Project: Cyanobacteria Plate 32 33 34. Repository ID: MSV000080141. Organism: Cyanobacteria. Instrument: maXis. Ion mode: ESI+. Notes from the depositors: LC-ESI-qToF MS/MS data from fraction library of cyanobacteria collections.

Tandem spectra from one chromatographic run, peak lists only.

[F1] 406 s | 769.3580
Large (>20%): m/z 769.357 / 767.358 / 228.159 / 194.118 / 325.211 / 212.128 / 297.216
Small (<20%): m/z 184.133 / 283.201 / 180.101 / 214.143 / 311.195 / 456.305 / 198.112

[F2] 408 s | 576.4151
Large (>20%): m/z 576.414 / 574.394
Small (<20%): m/z 121.064 / 471.333 / 277.212 / 241.103

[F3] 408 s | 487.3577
Large (>20%): m/z 487.360 / 271.153
Small (<20%): m/z 119.085 / 117.069 / 107.049 / 272.159 / 121.067 / 265.179 / 157.104 / 147.114

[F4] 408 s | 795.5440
Large (>20%): m/z 792.344 / 791.338 / 795.543 / 793.343 / 679.257 / 678.254
Small (<20%): m/z 680.260 / 792.504 / 354.048 / 234.111 / 368.069 / 792.589 / 581.205 / 467.137

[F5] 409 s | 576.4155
Large (>20%): m/z 576.416 / 574.398
Small (<20%): m/z 471.339 / 191.177 / 173.133 / 573.330

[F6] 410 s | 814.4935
Large (>20%): m/z 814.492
Small (<20%): m/z 752.497 / 311.231 / 452.313 / 695.444 / 242.173 / 228.158 / 425.284 / 696.447 / 297.212 / 811.527 / 309.183 / 628.365

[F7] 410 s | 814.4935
Large (>20%): m/z 814.496
Small (<20%): m/z 194.117 / 213.130 / 793.512 / 812.502 / 696.446 / 311.231 / 695.435 / 690.379 / 452.312 / 359.214 / 283.204 / 691.371 / 434.222

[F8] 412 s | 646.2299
Large (>20%): m/z 199.036 / 643.229 / 172.025 / 644.233 / 256.094 / 646.230 / 200.041
Small (<20%): m/z 153.049 / 201.034 / 174.018 / 155.064 / 182.009 / 257.096 / 139.035

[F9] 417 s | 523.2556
Large (>20%): m/z 523.257
Small (<20%): m/z 145.071 / 323.177 / 509.405 / 521.308 / 191.087 / 327.208 / 321.172 / 161.095

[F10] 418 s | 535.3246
Large (>20%): m/z 535.324
Small (<20%): m/z 313.272 / 533.392 / 532.384 / 511.411 / 187.060 / 239.239 / 184.106 / 128.064

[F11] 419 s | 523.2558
Large (>20%): m/z 523.256
Small (<20%): m/z 509.405 / 323.172 / 321.172 / 327.202 / 145.069 / 521.312 / 322.173 / 224.089 / 234.120

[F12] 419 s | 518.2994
Large (>20%): m/z 321.173 / 147.047 / 145.067 / 322.175
Small (<20%): m/z 191.074 / 239.095 / 189.094 / 103.020 / 233.119 / 148.049 / 323.172 / 146.069 / 161.100 / 265.109

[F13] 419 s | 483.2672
Large (>20%): m/z 483.271 / 481.228 / 480.230
Small (<20%): m/z 465.377 / 283.170 / 161.098 / 133.085 / 466.383 / 467.378

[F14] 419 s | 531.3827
Large (>20%): m/z 531.388
Small (<20%): m/z 315.177 / 529.357 / 427.307 / 105.069 / 165.094 / 269.150

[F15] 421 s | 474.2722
Large (>20%): m/z 277.147 / 189.094
Small (<20%): m/z 278.148 / 147.047 / 145.067 / 235.099 / 279.145 / 190.098 / 221.087 / 239.096 / 161.099 / 101.043 / 103.022 / 240.095

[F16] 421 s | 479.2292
Large (>20%): m/z 479.229
Small (<20%): m/z 477.315 / 465.374 / 277.145 / 191.100 / 278.143 / 477.281 / 147.046 / 267.209 / 477.388 / 133.085 / 280.152 / 223.092 / 279.146

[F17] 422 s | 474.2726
Large (>20%): m/z 277.146 / 189.094 / 278.151
Small (<20%): m/z 147.047 / 145.067 / 235.098 / 101.041 / 239.093 / 103.019 / 161.097 / 279.146 / 381.715 / 148.048 / 191.090

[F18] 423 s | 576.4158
Large (>20%): m/z 576.415
Small (<20%): m/z 574.402 / 159.122 / 395.361 / 413.381

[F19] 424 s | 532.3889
Large (>20%): m/z 532.388
Small (<20%): m/z 530.367 / 529.305 / 202.085

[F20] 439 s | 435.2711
Large (>20%): m/z 239.148 / 435.271
Small (<20%): m/z 421.348 / 261.220 / 419.278 / 177.164 / 177.114 / 335.259 / 433.288 / 151.094 / 133.087 / 131.083 / 243.212 / 163.147

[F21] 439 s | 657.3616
Large (>20%): m/z 535.323 / 657.363 / 536.328
Small (<20%): m/z 655.426 / 131.073 / 654.420 / 145.100 / 496.254 / 537.331 / 309.200 / 321.251 / 520.373

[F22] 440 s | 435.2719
Large (>20%): m/z 239.148 / 435.271 / 421.349
Small (<20%): m/z 133.084 / 177.111 / 243.208 / 261.222 / 195.120 / 419.277 / 240.148 / 141.055 / 107.086 / 163.149 / 335.261

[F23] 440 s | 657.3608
Large (>20%): m/z 535.324 / 657.363 / 536.324
Small (<20%): m/z 537.316 / 655.402 / 654.407 / 315.290 / 653.416 / 638.377 / 174.055

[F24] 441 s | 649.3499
Large (>20%): m/z 649.349
Small (<20%): m/z 127.037 / 156.076 / 199.094 / 215.089 / 171.062 / 428.213 / 188.064 / 111.041 / 545.282 / 413.188 / 646.403 / 243.121 / 544.273

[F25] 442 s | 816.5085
Large (>20%): m/z 816.508
Small (<20%): m/z 339.224 / 425.278 / 697.457 / 798.503 / 690.366 / 452.226 / 452.317 / 754.506 / 796.510 / 175.071 / 434.222 / 813.462 / 284.202

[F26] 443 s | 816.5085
Large (>20%): m/z 816.509
Small (<20%): m/z 242.178 / 697.446 / 453.311 / 690.375 / 339.228 / 798.507 / 311.229 / 603.408 / 796.523 / 772.507

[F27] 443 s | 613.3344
Large (>20%): m/z 491.298 / 613.334 / 492.301
Small (<20%): m/z 135.118 / 133.099 / 493.301 / 228.152 / 491.395 / 170.055 / 611.308 / 395.362 / 597.453 / 325.220 / 215.090

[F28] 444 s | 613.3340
Large (>20%): m/z 491.297 / 613.334 / 492.299
Small (<20%): m/z 493.303 / 611.314 / 610.425 / 175.149 / 214.079 / 494.325 / 187.113 / 611.242 / 257.220

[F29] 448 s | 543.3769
Large (>20%): m/z 543.374
Small (<20%): m/z 220.090 / 511.343 / 217.089 / 512.350 / 541.345 / 198.145 / 481.339 / 105.064 / 227.143 / 260.115 / 513.368

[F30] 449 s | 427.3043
Large (>20%): m/z 395.277 / 427.302 / 311.259
Small (<20%): m/z 141.053 / 413.300 / 273.028 / 425.237 / 312.265 / 411.365 / 396.288 / 133.099 / 287.202

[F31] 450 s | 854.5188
Large (>20%): m/z 854.521
Small (<20%): m/z 436.273 / 435.270 / 735.471 / 732.407 / 437.278 / 851.578 / 640.388 / 438.276 / 457.250 / 443.322 / 392.315 / 115.075 / 444.317

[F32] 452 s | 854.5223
Large (>20%): m/z 854.526
Small (<20%): m/z 613.360 / 435.275 / 253.193 / 374.304 / 851.478 / 436.272 / 852.456 / 852.527 / 792.535 / 735.480 / 753.482 / 483.275 / 467.356

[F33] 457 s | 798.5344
Large (>20%): m/z 798.533
Small (<20%): m/z 766.505 / 767.509 / 671.468 / 672.468 / 796.540 / 769.527 / 233.160 / 342.159 / 673.482 / 768.510 / 309.239 / 111.078 / 494.557

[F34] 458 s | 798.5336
Large (>20%): m/z 798.534
Small (<20%): m/z 766.505 / 767.510 / 671.469 / 768.512 / 672.476 / 639.438 / 155.071 / 173.095 / 745.528 / 794.491 / 796.405 / 746.529 / 640.452

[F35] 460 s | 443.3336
Large (>20%): m/z 443.334
Small (<20%): m/z 441.348 / 367.239 / 333.188 / 426.354 / 187.148 / 107.087

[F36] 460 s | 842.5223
Large (>20%): m/z 842.525
Small (<20%): m/z 718.396 / 723.454 / 840.511 / 780.526 / 724.464 / 839.492 / 821.549 / 725.463 / 151.062 / 184.074 / 369.299

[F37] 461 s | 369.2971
Large (>20%): m/z 369.297 / 367.238
Small (<20%): m/z 172.121 / 327.233 / 116.051 / 367.322

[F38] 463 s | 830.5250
Large (>20%): m/z 830.525
Small (<20%): m/z 485.286 / 827.490 / 768.528 / 367.241 / 711.464 / 292.185 / 828.490 / 704.376 / 712.467 / 486.288 / 826.488 / 368.243 / 439.302

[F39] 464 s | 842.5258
Large (>20%): m/z 842.526
Small (<20%): m/z 723.466 / 724.476 / 780.527 / 718.401 / 824.511 / 825.522 / 821.542 / 822.539 / 290.170 / 741.472 / 719.399 / 781.532 / 628.393

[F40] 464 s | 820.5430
Large (>20%): m/z 311.234 / 820.541 / 242.175 / 452.311 / 339.227 / 100.112 / 453.312 / 818.616
Small (<20%): m/z 312.235 / 212.134 / 438.296 / 194.119 / 184.135 / 817.466

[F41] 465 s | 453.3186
Large (>20%): m/z 453.320
Small (<20%): m/z 239.146 / 240.160 / 245.229 / 131.088 / 435.373 / 133.088

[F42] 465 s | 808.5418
Large (>20%): m/z 808.543 / 297.217 / 228.159 / 438.299 / 325.212
Small (<20%): m/z 439.300 / 298.218 / 194.116 / 326.215 / 212.130 / 166.124 / 539.334 / 229.163 / 149.057

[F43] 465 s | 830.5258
Large (>20%): m/z 830.526
Small (<20%): m/z 711.466 / 704.381 / 712.468 / 292.186 / 768.528 / 812.513 / 786.495 / 705.385 / 297.217 / 729.481 / 438.293 / 769.526 / 827.492

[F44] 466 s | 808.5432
Large (>20%): m/z 297.217 / 808.541 / 438.296 / 325.211 / 228.159 / 298.220
Small (<20%): m/z 212.128 / 439.299 / 326.216 / 194.118 / 440.297 / 479.345 / 229.163 / 195.122

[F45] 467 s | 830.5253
Large (>20%): m/z 830.525
Small (<20%): m/z 711.465 / 768.524 / 828.500 / 827.488 / 448.241 / 712.466 / 786.500 / 769.515 / 729.483 / 812.514 / 787.514 / 704.386 / 705.388

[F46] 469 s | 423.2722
Large (>20%): m/z 423.273 / 421.294 / 141.055
Small (<20%): m/z 145.098 / 329.198 / 245.232 / 311.186 / 142.059 / 293.180 / 187.119

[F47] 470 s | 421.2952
Large (>20%): m/z 421.293 / 141.053
Small (<20%): m/z 419.302 / 245.228 / 149.023 / 159.064 / 239.151 / 384.283

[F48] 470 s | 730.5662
Large (>20%): m/z 730.564 / 149.059 / 616.402
Small (<20%): m/z 197.113 / 727.491 / 726.455 / 566.386 / 279.220 / 315.279 / 457.341 / 608.380 / 727.447 / 307.217 / 727.376

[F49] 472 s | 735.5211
Large (>20%): m/z 735.520
Small (<20%): m/z 731.426 / 457.341 / 731.561 / 732.568 / 141.053 / 732.431 / 733.569 / 733.528 / 733.429 / 277.176

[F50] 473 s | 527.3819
Large (>20%): m/z 527.381
Small (<20%): m/z 497.367 / 148.073 / 498.373 / 178.070 / 262.129 / 525.438 / 495.355 / 176.069 / 524.431 / 149.079 / 168.097 / 109.051 / 223.079

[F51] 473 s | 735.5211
Large (>20%): m/z 735.520
Small (<20%): m/z 141.057 / 733.600 / 731.408 / 277.180 / 731.573 / 435.251 / 437.247 / 733.392 / 715.573 / 159.116 / 111.043

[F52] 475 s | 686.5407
Large (>20%): m/z 686.536 / 149.059 / 683.436 / 260.098 / 172.048
Small (<20%): m/z 246.086 / 670.518 / 684.446 / 563.360 / 613.311 / 177.110 / 259.093 / 271.147 / 133.082

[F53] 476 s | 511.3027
Large (>20%): m/z 511.303
Small (<20%): m/z 237.219 / 135.118 / 508.580 / 255.227 / 509.410 / 473.430 / 153.130 / 238.227 / 491.437 / 493.404 / 219.214 / 163.134 / 509.328

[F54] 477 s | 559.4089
Large (>20%): m/z 559.409
Small (<20%): m/z 529.393 / 222.109 / 527.381 / 530.403 / 528.383 / 497.370 / 263.135 / 557.395 / 152.067 / 279.134 / 317.180 / 444.312 / 498.375

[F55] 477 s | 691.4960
Large (>20%): m/z 691.498 / 688.398
Small (<20%): m/z 689.356 / 687.399 / 689.399 / 362.294 / 462.289 / 587.411 / 461.283 / 673.417

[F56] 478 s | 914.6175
Large (>20%): m/z 914.619
Small (<20%): m/z 882.587 / 883.588 / 787.560 / 157.098 / 453.352 / 862.613 / 485.292 / 207.086

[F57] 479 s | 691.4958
Large (>20%): m/z 691.495
Small (<20%): m/z 689.416 / 687.391 / 193.092 / 362.302 / 461.278 / 689.250 / 169.108 / 374.153 / 157.102 / 689.572

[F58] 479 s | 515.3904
Large (>20%): m/z 515.391
Small (<20%): m/z 513.366 / 159.082 / 494.405

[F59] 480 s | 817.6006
Large (>20%): m/z 817.599
Small (<20%): m/z 149.097 / 815.440 / 815.512 / 242.172 / 143.086 / 449.286 / 305.212 / 815.574 / 134.102 / 100.111 / 221.152 / 452.312

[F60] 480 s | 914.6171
Large (>20%): m/z 914.618
Small (<20%): m/z 882.597 / 883.591 / 449.284 / 854.535 / 787.550 / 912.511 / 884.595 / 327.223 / 206.077

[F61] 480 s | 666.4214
Large (>20%): m/z 666.421 / 149.060
Small (<20%): m/z 135.082 / 175.095 / 359.163 / 277.215 / 233.189 / 131.070 / 161.098 / 360.166 / 150.063 / 179.107 / 147.081 / 133.064

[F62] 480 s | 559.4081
Large (>20%): m/z 557.393 / 559.403
Small (<20%): m/z 220.094 / 525.367 / 527.380 / 495.355 / 526.368 / 496.361 / 190.082 / 528.384 / 221.099 / 444.303 / 493.337 / 292.137

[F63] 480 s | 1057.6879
Large (>20%): m/z 1057.688
Small (<20%): m/z 1054.540 / 1055.554 / 284.196 / 1053.510

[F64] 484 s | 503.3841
Large (>20%): m/z 390.302 / 391.304
Small (<20%): m/z 233.226 / 107.085 / 392.306 / 362.305 / 234.230 / 330.278 / 121.102 / 501.378 / 135.082 / 135.117

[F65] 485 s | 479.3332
Large (>20%): m/z 479.334
Small (<20%): m/z 305.245 / 283.193

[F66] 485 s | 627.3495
Large (>20%): m/z 627.349 / 625.263
Small (<20%): m/z 327.226 / 345.239 / 538.255 / 305.248 / 323.253 / 565.241 / 539.272 / 503.245 / 322.243 / 465.227 / 492.211 / 259.245

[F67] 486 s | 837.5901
Large (>20%): m/z 837.588
Small (<20%): m/z 834.655 / 833.630 / 183.211 / 802.556 / 184.077 / 835.487 / 835.647 / 206.083

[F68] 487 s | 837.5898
Large (>20%): m/z 837.591
Small (<20%): m/z 833.640 / 834.640 / 820.516 / 452.312 / 155.086 / 835.528 / 834.443 / 835.650 / 222.155 / 128.071 / 834.496

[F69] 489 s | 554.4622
Large (>20%): m/z 525.366 / 220.095 / 495.356 / 527.381 / 390.303
Small (<20%): m/z 537.439 / 493.339 / 217.094 / 526.367 / 528.389 / 277.116 / 554.462 / 261.120 / 315.287

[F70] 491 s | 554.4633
Large (>20%): m/z 525.367 / 220.094 / 527.382 / 495.355 / 390.304 / 554.460 / 261.120 / 537.436
Small (<20%): m/z 526.367 / 190.083 / 217.094 / 277.116 / 496.359 / 315.289

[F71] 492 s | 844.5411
Large (>20%): m/z 844.540
Small (<20%): m/z 725.480 / 823.557 / 783.537 / 826.537 / 312.231 / 292.187 / 718.394 / 311.234 / 726.482 / 782.540 / 841.444 / 824.561 / 719.401

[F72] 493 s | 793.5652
Large (>20%): m/z 793.565
Small (<20%): m/z 184.071 / 789.611 / 791.592 / 790.611 / 177.108 / 181.055 / 257.183 / 121.068

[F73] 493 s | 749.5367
Large (>20%): m/z 749.537
Small (<20%): m/z 577.513 / 745.597 / 747.567 / 745.470 / 746.583 / 747.401

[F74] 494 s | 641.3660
Large (>20%): m/z 641.367
Small (<20%): m/z 149.060 / 638.418 / 121.067 / 607.004 / 161.130 / 569.272 / 639.282 / 639.401 / 133.086 / 625.417 / 150.064 / 272.253 / 529.233

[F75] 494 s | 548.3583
Large (>20%): m/z 149.060 / 548.361
Small (<20%): m/z 150.064 / 105.035 / 390.302 / 191.177 / 233.193 / 419.209 / 420.216 / 422.331

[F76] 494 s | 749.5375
Large (>20%): m/z 749.539
Small (<20%): m/z 389.191 / 135.077 / 577.524 / 313.268 / 747.444 / 135.114

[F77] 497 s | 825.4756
Large (>20%): m/z 825.476 / 779.433
Small (<20%): m/z 491.259 / 697.392 / 780.436 / 492.264 / 698.396 / 315.101 / 301.090 / 243.083 / 381.148 / 564.282 / 823.462 / 355.135

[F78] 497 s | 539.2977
Large (>20%): m/z 539.297
Small (<20%): m/z 391.308 / 387.254 / 537.284 / 390.306 / 171.114 / 422.324 / 157.064

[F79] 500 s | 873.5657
Large (>20%): m/z 459.270 / 437.286 / 463.300 / 460.273
Small (<20%): m/z 313.275 / 423.312 / 415.308 / 397.293 / 438.293 / 461.276 / 873.557 / 141.055 / 417.305 / 416.306

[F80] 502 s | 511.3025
Large (>20%): m/z 511.302 / 509.286 / 271.266 / 493.410 / 177.113
Small (<20%): m/z 494.418 / 183.209 / 227.236 / 235.156 / 470.436 / 509.443 / 315.292 / 495.416 / 277.191

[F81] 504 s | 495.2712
Large (>20%): m/z 495.273
Small (<20%): m/z 228.150 / 397.301 / 183.215 / 493.340 / 313.272 / 133.101 / 271.267

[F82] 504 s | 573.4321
Large (>20%): m/z 573.432
Small (<20%): m/z 149.058 / 285.271 / 279.209 / 367.256 / 268.114 / 183.213 / 571.411 / 411.283 / 550.861 / 560.388

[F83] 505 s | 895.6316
Large (>20%): m/z 895.635 / 437.284
Small (<20%): m/z 892.675 / 438.293 / 891.687 / 893.621 / 459.266 / 465.262 / 547.343 / 110.060 / 265.191

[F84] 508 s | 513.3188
Large (>20%): m/z 513.318
Small (<20%): m/z 511.303 / 470.438 / 510.437 / 510.283 / 272.268 / 271.258 / 378.335 / 245.228 / 494.416 / 177.110 / 493.409 / 511.450 / 247.205

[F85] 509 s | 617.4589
Large (>20%): m/z 617.460
Small (<20%): m/z 615.460 / 315.183 / 399.201

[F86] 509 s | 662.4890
Large (>20%): m/z 662.487
Small (<20%): m/z 135.116 / 660.478 / 403.232

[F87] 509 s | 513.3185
Large (>20%): m/z 513.317
Small (<20%): m/z 511.302 / 493.410 / 271.261 / 245.223 / 494.413 / 470.434 / 510.425 / 510.283 / 143.089 / 495.412 / 511.383

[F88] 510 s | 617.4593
Large (>20%): m/z 617.457
Small (<20%): m/z 615.433 / 117.067 / 614.499 / 359.214 / 141.058 / 145.103

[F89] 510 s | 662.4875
Large (>20%): m/z 662.487
Small (<20%): m/z 618.428 / 659.433 / 145.105

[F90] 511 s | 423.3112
Large (>20%): m/z 423.310 / 141.054
Small (<20%): m/z 421.319 / 135.123 / 405.353 / 171.118 / 142.057 / 95.090 / 195.121 / 183.219

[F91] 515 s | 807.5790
Large (>20%): m/z 807.579
Small (<20%): m/z 803.424 / 803.617 / 805.429 / 133.081 / 804.430 / 805.502 / 491.260 / 805.613 / 560.282 / 492.262 / 156.101
